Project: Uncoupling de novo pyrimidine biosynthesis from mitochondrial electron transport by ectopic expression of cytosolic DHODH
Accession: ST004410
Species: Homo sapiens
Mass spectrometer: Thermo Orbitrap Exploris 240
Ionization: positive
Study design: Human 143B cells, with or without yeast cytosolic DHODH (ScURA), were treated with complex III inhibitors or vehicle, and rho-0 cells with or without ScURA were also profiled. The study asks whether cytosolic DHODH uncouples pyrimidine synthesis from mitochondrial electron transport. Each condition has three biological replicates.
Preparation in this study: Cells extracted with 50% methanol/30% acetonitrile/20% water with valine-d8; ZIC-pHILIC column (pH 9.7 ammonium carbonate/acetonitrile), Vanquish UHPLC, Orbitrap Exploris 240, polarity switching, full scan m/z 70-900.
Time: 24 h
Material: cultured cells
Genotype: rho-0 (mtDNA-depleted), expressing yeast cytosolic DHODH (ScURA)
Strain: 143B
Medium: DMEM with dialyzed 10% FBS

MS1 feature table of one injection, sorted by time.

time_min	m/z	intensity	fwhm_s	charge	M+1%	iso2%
6.68	300.165	1.2e5	10	-	-	-
6.68	231.134	9.5e4	10	-	-	-
6.68	401.228	6.1e4	15	-	-	-
6.70	277.089	9.7e5	10	1	10	-
6.70	292.036	1.7e5	20	-	-	-
6.70	261.121	1.7e5	27	-	-	-
6.70	488.177	1.2e5	10	-	-	-
6.70	247.079	1.2e5	9	-	-	-
6.70	282.118	7.6e4	17	-	-	-
6.70	358.171	6.7e4	11	-	-	-
6.71	385.129	4.6e5	10	1	19	-
6.71	146.118	2.8e5	12	-	-	-
6.71	255.107	1.0e5	12	-	-	-
6.71	261.144	9.0e4	18	-	-	-
6.71	596.217	8.4e4	12	-	-	-
6.71	349.994	6.6e4	15	-	-	-
6.77	260.149	1.8e5	15	-	-	-
6.79	212.099	2.6e5	5	-	-	-
6.80	260.160	1.8e5	11	-	-	-
6.80	386.229	7.6e4	21	-	-	-
6.82	117.066	7.5e4	32	-	-	-
6.82	322.107	6.8e4	12	-	-	-
6.84	284.197	2.5e5	36	1	15	-
6.84	147.022	1.5e5	13	-	-	-
6.84	203.132	1.5e5	4	-	-	-
6.84	350.102	9.8e4	14	-	-	-
6.84	192.123	7.0e4	28	-	-	-
6.84	288.167	7.0e4	12	-	-	-
6.84	440.276	6.1e4	16	-	-	-
6.85	236.150	2.2e5	12	-	-	-
6.85	220.118	1.8e5	7	-	-	-
6.85	361.208	1.1e5	14	-	-	-
6.85	403.132	1.1e5	8	-	-	-
6.85	314.085	8.4e4	8	-	-	-
6.85	412.036	7.9e4	8	-	-	-
6.85	234.185	6.4e4	28	-	-	-
6.87	90.055	2.2e5	10	-	-	-
6.87	284.134	1.8e5	23	-	-	-
6.87	641.201	1.5e5	7	-	-	-
6.87	348.069	1.4e5	10	-	-	-
6.87	204.098	1.1e5	11	-	-	-
6.87	429.208	1.0e5	12	-	-	-
6.87	663.183	9.3e4	7	-	-	-
6.87	95.060	7.7e4	28	-	-	-
6.87	241.029	6.7e4	9	-	-	-
6.88	274.092	9.3e5	11	1	14	-
6.88	292.103	7.8e5	11	1	15	-
6.88	354.077	4.7e5	11	-	-	-
6.88	384.150	4.1e5	23	-	-	-
6.88	543.183	3.4e5	12	1	21	-
6.88	413.177	1.6e5	9	-	-	-
6.88	222.097	1.3e5	20	-	-	-
6.88	342.202	9.6e4	22	-	-	-
6.88	279.159	8.3e4	23	-	-	-
6.88	355.171	8.2e4	9	-	-	-
6.88	175.071	7.1e4	10	-	-	-
6.90	565.165	1.2e5	12	-	-	-
6.90	369.202	1.2e5	22	-	-	-
6.90	215.066	1.0e5	12	-	-	-
6.90	329.171	6.2e4	9	-	-	-
6.91	144.102	1.5e5	12	-	-	-
6.91	226.080	1.3e5	15	-	-	-
6.93	168.077	1.9e5	12	-	-	-
6.93	317.171	8.6e4	10	-	-	-
6.93	189.123	7.9e4	18	-	-	-
6.93	332.075	7.4e4	8	-	-	-
6.94	611.180	1.0e5	7	-	-	-
6.94	134.081	1.0e5	20	-	-	-
6.96	445.165	2.0e5	13	-	-	-
6.96	429.171	2.0e5	7	-	-	-
6.96	315.159	1.8e5	31	-	-	-
6.96	246.181	1.1e5	6	-	-	-
6.96	487.213	1.0e5	13	-	-	-
6.96	429.159	6.6e4	13	-	-	-
6.96	193.064	6.4e4	9	-	-	-
6.98	164.029	5.5e5	6	-	-	-
6.98	589.198	1.8e5	9	1	27	-
6.98	305.069	1.6e5	8	-	-	-
6.98	375.117	1.2e5	8	-	-	-
6.98	341.171	9.5e4	20	1	38	-
6.98	401.195	8.0e4	13	-	-	-
6.99	260.172	3.1e5	11	-	-	-
6.99	253.130	2.0e5	12	-	-	-
6.99	216.066	1.3e5	30	-	-	-
6.99	274.187	1.2e5	10	-	-	-
6.99	405.190	1.2e5	15	-	-	-
6.99	244.118	1.0e5	8	-	-	-
6.99	400.051	7.3e4	5	-	-	-
6.99	355.186	6.7e4	18	-	-	-
7.01	250.051	6.8e5	10	-	-	-
7.01	263.074	3.2e5	9	-	-	-
7.01	358.197	2.7e5	12	-	-	-
7.01	422.106	2.6e5	16	1	25	-
7.01	617.220	2.3e5	16	1	25	-
7.01	212.088	2.3e5	20	-	-	-
7.01	421.132	2.2e5	7	-	-	-
7.01	365.105	2.2e5	10	-	-	-
7.01	231.098	2.0e5	12	-	-	-
7.01	120.060	1.5e5	8	-	-	-
7.01	163.071	7.8e4	7	-	-	-
7.01	372.223	6.9e4	7	-	-	-
7.01	146.980	6.2e4	7	-	-	-
7.02	104.107	5.5e5	6	-	-	-
7.02	810.133	5.5e5	11	1	31	-
7.02	233.113	2.5e5	9	-	-	-
7.02	202.068	2.0e5	8	-	-	-
7.02	212.100	1.9e5	7	-	-	-
7.02	423.183	1.7e5	12	-	-	-
7.02	832.115	1.2e5	7	-	-	-
7.02	396.129	1.1e5	5	-	-	-
7.02	331.201	8.8e4	9	-	-	-
7.02	131.081	7.1e4	27	-	-	-
7.02	298.064	6.6e4	5	-	-	-
7.02	167.107	6.5e4	21	-	-	-
7.04	195.123	6.0e5	7	-	-	-
7.04	159.113	3.1e5	14	-	-	-
7.04	176.092	2.4e5	25	-	-	-
7.04	436.084	2.2e5	6	-	-	-
7.04	416.097	1.6e5	6	-	-	-
7.04	345.166	1.3e5	17	-	-	-
7.04	98.060	1.2e5	14	-	-	-
7.04	335.279	1.1e5	19	-	-	-
7.04	295.043	9.7e4	4	-	-	-
7.04	552.146	9.5e4	10	-	-	-
7.04	245.149	8.5e4	29	-	-	-
7.04	330.073	8.2e4	7	-	-	-
7.04	706.538	7.2e4	7	-	-	-
7.04	185.117	6.1e4	12	-	-	-
7.05	126.022	9.7e5	4	-	-	-
7.05	414.102	3.4e5	7	-	-	-
7.05	401.214	3.3e5	11	-	-	-
7.05	84.044	2.8e5	14	-	-	-
7.05	226.180	2.1e5	52	-	-	-
7.05	342.166	1.8e5	14	-	-	-
7.05	758.570	1.7e5	13	-	-	-
7.05	191.103	1.4e5	5	-	-	-
7.05	503.208	1.4e5	10	-	-	-
7.05	125.071	1.1e5	9	-	-	-
7.05	206.991	1.0e5	6	-	-	-
7.05	269.248	9.8e4	12	-	-	-
7.05	150.112	9.4e4	11	-	-	-
7.05	331.153	9.3e4	8	-	-	-
7.05	746.606	7.8e4	11	-	-	-
7.05	106.086	7.6e4	21	-	-	-
7.05	193.095	7.3e4	9	-	-	-
7.05	243.109	7.0e4	15	-	-	-
7.07	259.107	7.1e5	6	-	-	-
7.07	169.058	4.5e5	9	-	-	-
7.07	760.585	3.9e5	13	1	52	-
7.07	121.063	3.3e5	10	-	-	-
7.07	105.074	2.6e5	37	-	-	-
7.07	161.092	2.2e5	9	-	-	-
7.07	399.187	2.0e5	12	-	-	-
7.07	732.554	1.9e5	10	-	-	-
7.07	513.126	1.8e5	7	-	-	-
7.07	787.604	1.6e5	6	-	-	-
7.07	430.230	1.5e5	11	-	-	-
7.07	130.050	1.2e5	6	-	-	-
7.07	574.129	1.2e5	7	-	-	-
7.07	405.144	1.1e5	7	-	-	-
7.07	162.076	1.1e5	11	-	-	-
7.07	316.284	8.2e4	8	-	-	-
7.07	458.236	7.8e4	4	-	-	-
7.07	253.079	6.9e4	4	-	-	-
7.07	89.107	6.4e4	16	-	-	-
7.08	148.004	5.0e5	8	-	-	-
7.08	245.080	3.1e5	8	-	-	-
7.08	169.986	2.5e5	8	-	-	-
7.08	427.089	2.2e5	18	-	-	-
7.08	198.043	1.2e5	8	-	-	-
7.08	241.216	1.0e5	7	-	-	-
7.08	258.064	6.5e4	5	-	-	-
7.10	385.154	2.2e5	7	-	-	-
7.10	317.182	2.1e5	6	-	-	-
7.10	215.094	1.9e5	12	-	-	-
7.10	523.048	1.7e5	6	-	-	-
7.10	358.164	1.0e5	6	-	-	-
7.10	120.057	9.4e4	6	-	-	-
7.10	506.088	7.3e4	6	-	-	-
7.12	116.071	1.1e6	4	-	-	-
7.12	194.117	7.4e5	29	-	-	-
7.12	74.096	6.3e5	38	-	-	-
7.12	204.142	5.1e5	5	-	-	-
7.12	120.068	4.4e5	6	-	-	-
7.12	224.164	4.0e5	58	1	17	-
7.12	75.063	3.7e5	10	-	-	-
7.12	306.181	3.6e5	45	-	-	-
7.12	214.099	3.3e5	11	-	-	-
7.12	307.186	3.3e5	17	-	-	-
7.12	225.196	2.7e5	4	-	-	-
7.12	786.601	2.6e5	15	-	-	-
7.12	332.147	2.5e5	11	-	-	-
7.12	400.244	2.3e5	5	-	-	-
7.12	214.012	2.0e5	13	-	-	-
7.12	146.081	1.9e5	7	-	-	-
7.12	332.186	1.9e5	5	-	-	-
7.12	128.018	1.8e5	8	-	-	-
7.12	120.070	1.7e5	7	-	-	-
7.12	213.092	1.7e5	10	-	-	-
7.12	112.087	1.6e5	32	-	-	-
